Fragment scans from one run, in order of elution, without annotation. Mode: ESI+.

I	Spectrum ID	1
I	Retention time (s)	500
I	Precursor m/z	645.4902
#MZ|Relative
95.092|0.023
117.097|0.031
184.891|0.024
192.063|0.022
193.126|0.023
216.933|0.031
231.151|0.026
236.087|0.024
256.263|0.194
277.186|0.026
319.225|0.024
335.223|0.046
337.214|0.025
349.219|0.025
361.194|0.024
377.257|0.026
391.218|0.025
392.254|0.026
392.457|0.023
441.335|0.028
577.274|0.025
581.367|0.023
608.395|0.028
609.406|0.025
642.344|0.037
643.392|0.104
643.451|0.108
645.488|1.000
$$$$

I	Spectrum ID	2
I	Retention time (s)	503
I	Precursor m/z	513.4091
#MZ|Relative
95.096|0.016
105.073|0.020
108.068|0.019
133.102|0.025
143.095|0.015
147.117|0.015
181.089|0.017
184.886|0.030
189.116|0.020
234.067|0.017
235.143|0.020
237.151|0.016
256.255|0.037
283.252|0.023
345.266|0.018
357.147|0.015
455.360|0.020
457.332|0.016
457.372|0.018
466.515|0.020
495.437|0.020
510.256|0.015
510.353|0.018
511.271|0.025
511.317|0.044
511.351|0.044
511.388|0.111
513.412|1.000
$$$$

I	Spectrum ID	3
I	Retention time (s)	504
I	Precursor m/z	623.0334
#MZ|Relative
125.996|0.057
287.946|0.071
289.943|0.054
311.943|0.053
327.146|0.122
331.948|0.128
333.949|0.052
351.960|0.100
353.958|0.075
373.950|0.053
393.970|0.265
395.969|0.052
413.975|0.114
415.971|0.110
455.981|0.202
457.988|0.051
475.998|0.177
477.988|0.462
478.981|0.065
540.006|1.000
541.003|0.114
558.019|0.308
559.024|0.062
620.547|0.055
621.400|0.067
621.448|0.089
621.514|0.086
623.032|0.857
$$$$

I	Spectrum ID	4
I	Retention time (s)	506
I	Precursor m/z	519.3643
#MZ|Relative
95.093|0.023
105.056|0.023
109.102|0.037
197.070|0.021
199.031|0.021
204.988|0.021
206.135|0.023
210.092|0.023
211.091|0.029
222.122|0.026
225.060|0.057
225.112|1.000
226.113|0.086
227.068|0.027
227.124|0.027
277.214|0.031
281.292|0.028
307.184|0.030
449.334|0.031
473.178|0.021
478.161|0.022
484.423|0.022
501.359|0.027
511.952|0.022
516.326|0.044
517.388|0.173
519.368|0.127
$$$$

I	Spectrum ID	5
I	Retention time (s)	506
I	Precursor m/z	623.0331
#MZ|Relative
245.940|0.049
247.934|0.120
256.263|0.053
274.932|0.059
289.943|0.066
331.957|0.082
333.942|0.057
351.956|0.109
353.945|0.049
393.969|0.155
395.962|0.101
413.972|0.151
414.973|0.072
415.978|0.122
455.982|0.184
457.964|0.063
475.986|0.214
477.991|0.491
539.919|0.102
540.008|1.000
541.009|0.113
558.017|0.293
559.014|0.054
620.474|0.057
620.540|0.076
621.394|0.070
621.464|0.109
623.033|0.832
$$$$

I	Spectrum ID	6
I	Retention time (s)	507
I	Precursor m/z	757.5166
#MZ|Relative
158.971|0.040
184.016|0.055
184.074|1.000
185.074|0.076
216.926|0.056
226.958|0.100
245.063|0.049
245.087|0.038
277.890|0.037
341.171|0.211
342.179|0.057
357.267|0.038
379.230|0.038
391.320|0.067
392.318|0.056
393.297|0.043
407.325|0.045
420.877|0.041
421.337|0.040
441.295|0.237
442.303|0.048
666.440|0.038
753.578|0.038
754.449|0.062
754.570|0.064
755.332|0.040
755.383|0.053
755.486|0.365
$$$$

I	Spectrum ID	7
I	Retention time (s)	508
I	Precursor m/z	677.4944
#MZ|Relative
124.999|0.028
159.125|0.041
178.084|0.029
184.075|0.823
185.070|0.070
189.169|0.031
199.089|0.025
200.954|0.086
226.958|0.057
235.091|0.027
245.076|0.024
251.171|0.023
256.261|0.194
257.253|0.052
365.224|0.036
369.148|0.025
508.201|0.024
581.241|0.035
607.410|0.034
645.447|0.024
657.435|0.026
674.338|0.023
674.417|0.031
674.493|0.029
675.377|0.054
675.492|0.137
675.555|0.037
677.497|1.000
$$$$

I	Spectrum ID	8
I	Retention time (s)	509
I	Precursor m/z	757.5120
#MZ|Relative
115.084|0.039
181.091|0.039
184.073|1.000
185.081|0.047
211.110|0.045
226.942|0.059
245.074|0.115
256.215|0.044
256.234|0.043
295.228|0.061
337.107|0.042
341.170|0.425
342.159|0.043
352.922|0.039
377.291|0.038
403.330|0.040
403.362|0.045
407.315|0.056
431.300|0.055
441.294|0.247
442.254|0.035
442.299|0.085
754.384|0.039
754.483|0.049
754.575|0.036
755.361|0.057
755.479|0.401
755.601|0.075
$$$$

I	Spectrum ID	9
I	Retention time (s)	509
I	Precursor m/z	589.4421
#MZ|Relative
111.121|0.025
178.083|0.029
213.161|0.024
225.115|0.031
249.155|0.024
252.875|0.025
279.199|0.025
293.127|0.037
307.205|0.023
317.027|0.024
323.217|0.032
335.216|0.032
349.217|0.022
349.239|0.043
359.273|0.022
391.190|0.028
424.249|0.027
445.408|0.025
448.384|0.023
455.311|0.023
463.304|0.049
530.396|0.024
557.301|0.024
586.409|0.024
586.456|0.047
587.324|0.031
587.427|0.135
589.443|1.000
$$$$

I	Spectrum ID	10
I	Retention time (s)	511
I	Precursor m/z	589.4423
#MZ|Relative
111.048|0.041
121.105|0.026
156.072|0.031
171.010|0.027
183.059|0.035
184.891|0.056
188.067|0.037
199.085|0.030
211.102|0.027
221.119|0.034
237.188|0.031
243.126|0.037
250.885|0.027
252.880|0.032
256.267|0.055
260.056|0.030
309.142|0.030
320.223|0.041
335.221|0.049
346.785|0.036
463.309|0.053
487.384|0.030
586.348|0.028
586.401|0.057
587.360|0.069
587.420|0.166
587.570|0.044
589.442|1.000
$$$$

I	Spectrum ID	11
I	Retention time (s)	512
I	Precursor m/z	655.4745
#MZ|Relative
111.045|0.018
197.118|0.033
201.159|0.015
243.136|0.020
256.266|0.039
257.272|0.019
258.261|0.015
285.131|0.023
301.133|0.024
303.236|0.014
343.167|0.019
392.193|0.014
393.321|0.022
451.383|0.023
471.327|0.014
481.310|0.014
517.391|0.020
539.400|0.025
545.304|0.014
619.437|0.017
619.492|0.014
625.381|0.014
652.427|0.016
653.348|0.020
653.386|0.029
653.448|0.032
653.500|0.026
655.477|1.000
$$$$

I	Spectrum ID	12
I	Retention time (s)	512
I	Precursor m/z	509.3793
#MZ|Relative
109.107|0.049
161.109|0.032
178.089|0.044
213.160|0.048
228.230|0.048
233.142|0.036
253.180|0.072
253.209|0.042
256.267|0.038
256.303|0.042
257.081|0.041
356.212|0.037
363.256|0.033
364.315|0.046
379.289|0.036
441.291|0.060
443.293|0.049
446.298|0.035
454.327|0.032
466.361|0.047
471.333|0.040
480.331|0.047
481.332|0.034
506.325|0.036
506.386|0.098
507.304|0.073
507.392|0.148
509.378|1.000
$$$$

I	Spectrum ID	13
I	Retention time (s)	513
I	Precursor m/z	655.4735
#MZ|Relative
99.082|0.015
124.093|0.015
184.891|0.015
197.126|0.039
215.049|0.015
223.046|0.017
226.950|0.020
228.232|0.016
245.071|0.029
256.262|0.052
257.265|0.015
285.128|0.057
343.148|0.035
343.178|0.025
373.226|0.017
393.335|0.037
451.353|0.027
539.340|0.025
539.394|0.082
597.437|0.024
652.404|0.027
652.454|0.026
652.512|0.019
653.240|0.015
653.387|0.031
653.430|0.043
653.473|0.043
655.475|1.000
$$$$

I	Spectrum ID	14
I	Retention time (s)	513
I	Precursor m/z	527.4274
#MZ|Relative
121.110|0.021
184.887|0.054
190.922|0.026
203.130|0.021
238.123|0.022
241.111|0.022
252.131|0.023
254.981|0.025
256.947|0.021
263.166|0.027
320.854|0.021
405.378|0.021
457.345|0.036
463.376|0.023
469.356|0.021
524.349|0.026
524.392|0.021
525.276|0.032
525.376|0.070
525.419|0.072
525.591|0.025
527.423|1.000
$$$$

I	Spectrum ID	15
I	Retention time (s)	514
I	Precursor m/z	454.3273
#MZ|Relative
113.079|0.028
145.105|0.025
170.159|0.025
183.139|0.031
184.891|0.055
189.111|0.030
242.101|0.025
249.918|0.024
258.082|0.025
259.150|0.026
265.119|0.025
315.165|0.026
356.211|0.024
409.304|0.028
409.331|0.041
413.251|0.028
413.284|0.030
415.321|0.039
419.339|0.024
451.340|0.039
452.275|0.027
452.340|0.024
454.327|1.000
$$$$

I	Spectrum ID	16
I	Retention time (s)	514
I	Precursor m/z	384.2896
#MZ|Relative
159.111|0.020
187.061|0.026
188.075|0.039
200.074|0.026
213.138|0.020
356.256|0.973
357.260|0.264
384.288|1.000
$$$$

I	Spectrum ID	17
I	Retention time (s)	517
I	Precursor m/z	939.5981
#MZ|Relative
184.074|0.078
200.960|0.028
226.949|0.046
256.267|0.052
305.968|0.029
307.226|0.024
369.188|0.024
455.312|0.031
459.380|0.031
475.412|0.023
480.328|0.033
485.402|0.032
502.367|0.026
503.460|0.033
504.393|0.025
505.403|0.040
507.413|0.031
509.372|0.040
511.380|0.024
519.433|0.040
521.290|0.027
521.346|0.031
523.353|0.031
551.361|0.027
937.450|0.039
937.528|0.094
937.580|0.195
939.594|1.000
$$$$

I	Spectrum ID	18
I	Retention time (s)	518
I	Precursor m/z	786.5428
#MZ|Relative
117.100|0.029
175.137|0.025
184.076|1.000
185.079|0.063
226.955|0.024
256.274|0.026
313.189|0.026
341.144|0.037
389.339|0.026
403.352|0.047
404.347|0.030
407.306|0.046
421.305|0.041
447.300|0.031
459.377|0.023
650.406|0.024
718.431|0.023
722.522|0.046
782.508|0.021
783.405|0.024
783.508|0.036
783.547|0.047
784.452|0.039
784.508|0.044
784.581|0.072
786.546|0.231
$$$$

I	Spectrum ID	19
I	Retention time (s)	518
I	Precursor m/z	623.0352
#MZ|Relative
204.977|0.079
256.267|0.061
265.947|0.061
287.947|0.062
289.940|0.071
291.940|0.084
331.952|0.086
351.961|0.090
393.970|0.270
413.981|0.150
414.955|0.057
415.972|0.155
455.944|0.074
455.986|0.267
457.988|0.072
475.940|0.063
475.994|0.220
477.983|0.386
540.003|0.879
541.013|0.178
558.016|0.345
619.474|0.075
620.392|0.071
620.450|0.074
620.544|0.057
621.439|0.180
621.484|0.154
623.029|1.000
$$$$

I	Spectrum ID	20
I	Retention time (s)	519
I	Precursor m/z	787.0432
#MZ|Relative
184.075|1.000
185.075|0.062
187.069|0.031
226.944|0.031
231.207|0.026
245.068|0.026
256.256|0.029
257.141|0.030
257.254|0.027
341.178|0.027
361.190|0.026
403.362|0.027
405.307|0.026
407.305|0.045
417.350|0.037
421.328|0.036
441.325|0.032
443.345|0.036
455.267|0.026
605.497|0.027
783.468|0.043
783.560|0.052
784.435|0.073
784.499|0.042
784.599|0.064
785.427|0.063
785.477|0.067
785.519|0.061
$$$$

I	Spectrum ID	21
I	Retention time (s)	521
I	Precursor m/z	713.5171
#MZ|Relative
146.982|0.029
245.087|0.019
255.155|0.031
256.228|0.039
256.274|0.035
277.215|0.019
343.170|0.040
393.334|0.030
394.342|0.024
401.216|0.056
415.277|0.020
451.386|0.036
509.416|0.029
528.467|0.057
529.458|0.047
539.400|0.031
540.365|0.020
563.485|0.036
581.489|0.081
582.509|0.032
597.451|0.026
652.469|0.037
674.514|0.019
710.497|0.029
711.361|0.032
711.451|0.036
711.547|0.081
713.520|1.000
$$$$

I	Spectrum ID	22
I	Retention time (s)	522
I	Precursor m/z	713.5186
#MZ|Relative
111.068|0.016
135.081|0.015
146.983|0.018
200.952|0.018
233.094|0.015
255.157|0.015
256.259|0.027
285.130|0.018
343.168|0.045
381.305|0.023
401.217|0.048
451.354|0.021
528.470|0.025
539.352|0.016
539.403|0.022
563.474|0.021
581.487|0.055
582.500|0.036
597.439|0.027
652.490|0.033
653.472|0.018
710.475|0.020
710.511|0.016
711.420|0.027
711.449|0.031
711.513|0.071
711.562|0.057
713.519|1.000
$$$$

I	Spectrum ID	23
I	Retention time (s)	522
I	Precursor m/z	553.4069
#MZ|Relative
111.119|0.025
122.075|0.028
181.125|0.026
183.060|0.028
183.094|0.026
184.063|0.025
185.101|0.025
204.089|0.026
261.097|0.025
279.229|0.026
301.184|0.033
393.329|0.102
394.335|0.038
457.322|0.046
473.310|0.050
474.317|0.029
475.261|0.024
475.324|0.045
476.291|0.041
483.385|0.025
485.330|0.031
493.366|0.024
550.390|0.043
550.621|0.039
551.379|0.061
551.419|0.060
551.648|0.026
553.407|1.000
$$$$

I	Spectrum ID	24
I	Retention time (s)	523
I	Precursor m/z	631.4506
#MZ|Relative
135.012|0.026
158.960|0.027
187.151|0.022
226.960|0.019
231.159|0.018
283.143|0.020
295.188|0.017
319.245|0.025
321.232|0.028
327.142|0.021
331.230|0.026
334.249|0.025
335.180|0.082
335.216|0.039
335.249|0.029
336.150|0.023
345.235|0.024
347.231|0.018
349.231|0.077
351.258|0.021
375.241|0.020
517.385|0.018
537.429|0.019
586.465|0.018
628.478|0.065
629.454|0.152
629.479|0.154
631.453|1.000
$$$$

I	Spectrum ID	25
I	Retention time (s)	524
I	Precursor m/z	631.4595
#MZ|Relative
158.962|0.094
178.094|0.059
200.955|0.056
216.120|0.061
225.097|0.068
226.950|0.083
229.154|0.075
271.260|0.059
319.237|0.091
331.228|0.058
333.230|0.077
335.190|0.193
336.205|0.078
337.230|0.102
348.226|0.061
349.234|0.144
350.238|0.061
351.251|0.140
397.270|0.081
459.360|0.074
493.364|0.059
565.422|0.074
597.349|0.059
597.390|0.101
628.438|0.129
628.477|0.206
629.462|0.452
631.450|1.000
$$$$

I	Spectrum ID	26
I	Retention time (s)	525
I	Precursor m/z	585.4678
#MZ|Relative
128.961|0.052
164.052|0.054
171.019|0.050
191.963|0.068
199.165|0.055
200.953|0.065
207.208|0.048
240.248|0.055
245.080|0.066
249.053|0.057
251.157|0.058
253.986|0.049
256.260|0.088
277.144|0.054
315.198|0.051
332.184|0.054
333.218|0.057
401.354|0.060
429.360|0.053
475.290|0.060
524.258|0.052
539.390|0.056
552.329|0.050
569.432|0.055
583.304|0.090
583.422|0.192
583.450|0.226
585.466|1.000
$$$$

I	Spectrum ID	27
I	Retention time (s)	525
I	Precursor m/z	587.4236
#MZ|Relative
109.068|0.015
169.044|0.018
178.089|0.017
193.113|0.026
230.085|0.019
240.233|0.018
263.176|0.018
265.188|0.024
303.195|0.018
305.172|0.017
319.227|0.028
321.216|0.015
326.117|0.015
329.196|0.018
333.203|0.017
351.252|0.020
365.156|0.017
383.345|0.025
475.327|0.018
503.399|0.017
521.351|0.016
527.466|0.015
529.427|0.015
569.506|0.016
584.382|0.018
585.349|0.033
585.471|0.275
587.429|1.000
$$$$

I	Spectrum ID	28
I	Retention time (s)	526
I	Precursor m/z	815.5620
#MZ|Relative
184.072|1.000
185.079|0.100
186.080|0.027
216.929|0.053
226.958|0.064
275.249|0.026
295.207|0.027
316.977|0.028
327.219|0.025
341.131|0.036
362.923|0.035
417.368|0.113
418.378|0.030
419.356|0.054
420.355|0.035
421.322|0.060
433.286|0.026
449.340|0.025
737.588|0.042
738.567|0.031
746.472|0.032
749.434|0.029
812.481|0.038
812.587|0.037
813.516|0.051
813.568|0.044
813.696|0.037
815.559|0.141
$$$$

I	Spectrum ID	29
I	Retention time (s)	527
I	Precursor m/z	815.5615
#MZ|Relative
158.968|0.067
184.076|1.000
185.080|0.031
226.887|0.032
226.949|0.073
256.259|0.031
371.184|0.032
398.303|0.068
405.313|0.033
413.271|0.031
417.366|0.083
419.343|0.042
421.316|0.041
422.342|0.037
449.369|0.050
476.934|0.034
682.463|0.032
691.449|0.032
811.484|0.039
811.584|0.034
812.523|0.037
813.393|0.033
813.467|0.075
813.529|0.051
813.583|0.050
813.655|0.048
813.698|0.046
815.555|0.335
$$$$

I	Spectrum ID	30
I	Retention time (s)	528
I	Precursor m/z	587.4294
#MZ|Relative
155.092|0.055
158.966|0.068
163.075|0.058
184.894|0.054
191.187|0.054
193.081|0.059
202.050|0.058
203.099|0.053
271.094|0.052
284.811|0.056
291.125|0.052
321.207|0.065
323.219|0.078
329.170|0.062
354.214|0.065
451.359|0.054
471.330|0.067
517.438|0.058
522.376|0.059
523.396|0.059
529.376|0.066
554.427|0.053
584.309|0.077
584.439|0.154
585.348|0.157
585.456|0.617
585.614|0.090
587.437|1.000
$$$$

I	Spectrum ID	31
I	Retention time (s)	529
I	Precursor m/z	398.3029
#MZ|Relative
188.073|0.061
200.070|0.020
370.271|0.989
371.277|0.323
398.303|1.000
$$$$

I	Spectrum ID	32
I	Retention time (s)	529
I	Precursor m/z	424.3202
#MZ|Relative
186.056|0.032
187.060|0.022
188.073|0.027
200.071|0.022
201.076|0.014
214.087|0.021
216.101|0.020
228.106|0.024
284.172|0.014
396.286|0.639
397.199|0.015
397.286|0.181
398.296|0.029
424.319|1.000
$$$$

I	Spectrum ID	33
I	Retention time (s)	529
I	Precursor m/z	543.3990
#MZ|Relative
107.074|0.052
123.092|0.057
142.945|0.067
200.954|0.247
203.166|0.052
250.251|0.137
252.871|0.054
263.176|0.055
268.258|0.082
284.316|0.053
289.165|0.054
291.201|0.060
294.224|0.070
311.300|0.107
314.244|0.065
347.219|0.053
430.359|0.053
472.341|0.058
501.292|0.051
517.352|0.057
526.546|0.051
540.363|0.058
540.420|0.183
541.301|0.078
541.345|0.104
541.425|0.532
541.522|0.071
543.406|1.000
$$$$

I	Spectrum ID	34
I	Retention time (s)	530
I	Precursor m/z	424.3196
#MZ|Relative
135.117|0.015
149.019|0.015
186.053|0.058
188.075|0.026
200.073|0.046
215.094|0.032
228.112|0.025
298.173|0.017
396.174|0.019
396.287|0.654
397.293|0.256
398.241|0.018
398.302|0.053
424.319|1.000
$$$$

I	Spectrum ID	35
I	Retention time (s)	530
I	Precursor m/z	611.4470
#MZ|Relative
105.062|0.019
158.970|0.023
173.099|0.024
200.946|0.045
252.872|0.018
255.228|0.019
301.165|0.018
312.124|0.019
329.177|0.028
337.128|0.019
341.199|0.018
357.202|0.040
359.210|0.023
383.311|0.019
393.323|0.034
441.307|0.021
451.366|0.091
452.386|0.029
472.349|0.023
545.427|0.019
572.430|0.020
577.433|0.018
608.513|0.034
609.130|0.019
609.322|0.018
609.410|0.084
609.470|0.048
611.446|1.000
$$$$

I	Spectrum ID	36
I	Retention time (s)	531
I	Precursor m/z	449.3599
#MZ|Relative
95.089|0.033
121.103|0.038
149.027|1.000
150.029|0.167
164.028|0.032
167.035|0.089
193.084|0.033
224.102|0.029
226.065|0.032
227.208|0.032
446.378|0.066
447.289|0.050
447.336|0.076
447.371|0.079
$$$$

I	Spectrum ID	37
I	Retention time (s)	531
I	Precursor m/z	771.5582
#MZ|Relative
95.090|0.020
128.076|0.028
146.993|0.020
157.101|0.025
158.966|0.046
184.075|0.154
226.951|0.078
245.075|0.030
256.261|0.049
257.264|0.030
272.015|0.024
277.190|0.022
292.205|0.027
337.053|0.019
349.133|0.019
349.229|0.018
362.933|0.027
401.211|0.031
451.375|0.020
455.359|0.018
469.313|0.027
475.339|0.020
485.280|0.019
697.394|0.020
768.503|0.039
769.499|0.072
769.600|0.028
771.559|1.000
$$$$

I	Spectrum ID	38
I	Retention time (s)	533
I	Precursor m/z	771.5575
#MZ|Relative
109.100|0.069
118.128|0.068
158.969|0.085
184.074|0.218
226.947|0.246
245.083|0.147
256.228|0.070
256.253|0.068
289.103|0.066
338.105|0.081
341.153|0.109
343.167|0.066
359.193|0.067
362.926|0.098
401.217|0.067
447.299|0.073
497.377|0.079
655.458|0.081
703.445|0.069
711.517|0.073
768.081|0.068
768.136|0.096
768.488|0.068
768.530|0.110
768.699|0.099
769.151|0.148
769.495|0.194
771.566|1.000
$$$$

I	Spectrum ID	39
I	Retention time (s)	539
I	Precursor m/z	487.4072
#MZ|Relative
121.083|0.058
178.091|0.072
183.116|0.067
191.034|0.124
216.921|0.113
226.951|0.062
239.179|0.074
259.165|0.053
485.293|0.079
485.358|0.316
487.412|1.000
$$$$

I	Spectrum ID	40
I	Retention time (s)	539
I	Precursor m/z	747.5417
#MZ|Relative
184.024|0.027
184.071|0.118
200.954|0.048
216.924|0.046
225.995|0.022
226.955|0.057
240.246|0.022
256.206|0.024
256.267|0.049
257.271|0.038
270.987|0.037
301.144|0.058
331.230|0.027
450.382|0.023
570.427|0.024
580.477|0.024
583.413|0.024
608.513|0.027
677.494|0.025
678.557|0.035
679.482|0.031
727.633|0.023
743.575|0.049
744.478|0.050
744.561|0.058
745.501|0.060
745.552|0.043
747.535|1.000
$$$$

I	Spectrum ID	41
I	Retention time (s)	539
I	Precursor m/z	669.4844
#MZ|Relative
158.970|0.067
193.158|0.039
200.955|0.059
226.952|0.075
227.955|0.040
240.241|0.037
245.086|0.038
256.263|0.059
299.250|0.037
317.200|0.035
335.256|0.035
341.171|0.043
389.240|0.034
499.382|0.034
509.393|0.058
509.440|0.054
605.476|0.072
612.414|0.037
631.462|0.036
631.502|0.072
633.475|0.067
634.495|0.053
666.469|0.049
666.526|0.038
667.407|0.056
667.454|0.058
667.516|0.065
669.483|1.000
$$$$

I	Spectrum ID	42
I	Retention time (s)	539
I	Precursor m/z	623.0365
#MZ|Relative
216.922|0.088
256.254|0.101
289.933|0.116
291.931|0.075
309.962|0.074
329.967|0.079
331.945|0.214
351.960|0.116
393.964|0.199
413.938|0.078
413.975|0.207
415.955|0.183
416.931|0.077
455.987|0.249
475.991|0.246
477.985|0.541
485.355|0.201
486.366|0.099
487.377|0.080
540.005|1.000
541.015|0.169
558.014|0.287
619.486|0.072
620.425|0.083
620.486|0.185
621.393|0.109
621.449|0.177
623.031|0.884
$$$$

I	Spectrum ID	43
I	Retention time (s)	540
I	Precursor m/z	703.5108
#MZ|Relative
125.095|0.018
158.967|0.029
173.119|0.017
184.068|0.039
184.891|0.025
226.912|0.024
226.950|0.120
256.260|0.119
257.260|0.029
277.208|0.024
287.188|0.018
299.234|0.020
305.175|0.019
335.195|0.024
363.204|0.024
366.080|0.021
499.394|0.021
629.477|0.044
632.512|0.018
633.461|0.020
633.493|0.036
665.455|0.048
667.429|0.019
700.444|0.019
700.517|0.043
701.439|0.058
701.550|0.112
703.511|1.000
$$$$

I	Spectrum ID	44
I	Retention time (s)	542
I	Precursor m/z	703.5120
#MZ|Relative
147.120|0.036
178.099|0.039
200.957|0.036
226.951|0.221
256.259|0.169
257.266|0.071
294.945|0.062
295.230|0.079
319.229|0.054
323.182|0.040
410.161|0.034
450.301|0.034
577.267|0.041
627.430|0.041
629.453|0.045
629.484|0.056
633.470|0.034
635.493|0.039
637.482|0.043
663.503|0.039
665.338|0.056
665.442|0.065
667.467|0.041
699.552|0.043
700.501|0.046
700.560|0.051
701.548|0.329
703.509|1.000
$$$$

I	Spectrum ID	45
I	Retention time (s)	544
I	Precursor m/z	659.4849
#MZ|Relative
158.973|0.024
162.921|0.015
216.928|0.019
225.913|0.014
226.959|0.015
239.090|0.016
252.880|0.026
256.265|0.016
263.202|0.016
297.173|0.027
333.251|0.018
341.174|0.021
342.162|0.015
351.241|0.017
363.222|0.017
363.254|0.024
419.422|0.015
457.358|0.016
503.323|0.014
526.418|0.015
589.319|0.029
603.499|0.014
613.504|0.015
656.323|0.016
656.459|0.039
656.504|0.030
657.491|0.117
659.485|1.000
$$$$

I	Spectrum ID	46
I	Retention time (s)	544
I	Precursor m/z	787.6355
#MZ|Relative
120.950|0.053
139.083|0.052
142.947|0.052
158.971|0.132
184.072|0.373
200.943|0.063
202.120|0.049
216.928|0.072
226.952|0.127
242.925|0.081
256.264|0.096
343.174|0.062
357.202|0.050
405.201|0.135
405.310|1.000
406.308|0.344
423.318|0.361
424.314|0.085
446.329|0.139
471.407|0.062
517.400|0.051
520.242|0.050
709.484|0.062
709.536|0.167
710.494|0.053
721.502|0.058
785.455|0.366
785.573|0.147
$$$$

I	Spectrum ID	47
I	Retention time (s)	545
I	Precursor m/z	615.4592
#MZ|Relative
147.057|0.010
158.968|0.012
214.114|0.009
218.917|0.009
226.955|0.013
279.233|0.010
280.215|0.009
319.227|0.009
323.225|0.048
331.186|0.012
331.222|0.011
333.190|0.011
345.232|0.009
347.237|0.011
349.226|0.010
351.245|0.028
359.251|0.009
363.258|0.011
375.244|0.009
546.509|0.011
547.430|0.011
612.446|0.012
612.515|0.015
613.332|0.019
613.452|0.041
613.491|0.036
613.645|0.010
615.461|1.000
$$$$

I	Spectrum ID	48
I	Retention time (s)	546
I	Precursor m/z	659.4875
#MZ|Relative
95.088|0.045
107.973|0.045
142.947|0.056
184.888|0.079
216.971|0.044
225.178|0.045
226.952|0.054
235.127|0.060
245.058|0.056
245.078|0.069
252.872|0.094
321.234|0.048
341.164|0.075
349.233|0.048
351.251|0.118
356.202|0.046
360.272|0.057
363.211|0.057
365.232|0.062
379.199|0.048
489.441|0.056
519.454|0.052
587.458|0.081
656.431|0.075
656.482|0.085
657.361|0.121
657.485|0.318
659.487|1.000
$$$$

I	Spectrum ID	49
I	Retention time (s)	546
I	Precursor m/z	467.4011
#MZ|Relative
135.002|0.043
149.136|0.041
184.842|0.041
184.889|0.060
230.240|0.040
297.263|0.043
465.388|0.058
467.404|1.000
$$$$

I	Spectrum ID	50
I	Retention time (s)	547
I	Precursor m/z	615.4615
#MZ|Relative
155.824|0.017
158.962|0.023
178.902|0.023
191.104|0.021
226.947|0.043
316.252|0.024
319.199|0.026
321.201|0.024
323.223|0.068
323.274|0.019
324.899|0.017
336.288|0.019
337.207|0.018
351.256|0.063
359.191|0.019
359.263|0.029
360.230|0.017
361.240|0.021
365.268|0.018
545.383|0.018
547.417|0.022
547.467|0.021
598.456|0.022
612.411|0.026
612.470|0.021
613.407|0.061
613.500|0.080
615.459|1.000
$$$$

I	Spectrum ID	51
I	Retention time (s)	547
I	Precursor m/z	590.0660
#MZ|Relative
158.966|0.120
178.086|0.181
195.102|0.135
216.923|0.334
226.947|0.163
256.271|0.116
284.804|0.128
307.185|0.116
317.218|0.112
320.228|0.111
333.241|0.217
335.222|0.108
349.238|0.128
363.248|0.119
403.362|0.105
446.332|0.114
521.401|0.144
523.215|0.104
523.410|0.108
525.387|0.119
586.458|0.118
587.287|0.100
587.338|0.166
587.374|0.200
587.462|1.000
588.329|0.118
588.384|0.331
588.473|0.630
$$$$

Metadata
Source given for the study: animalia
Acquired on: maXis
Preparation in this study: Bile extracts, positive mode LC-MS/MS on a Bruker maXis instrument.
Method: positive mode LC-MS/MS, maXis
Material: bile
Dataset: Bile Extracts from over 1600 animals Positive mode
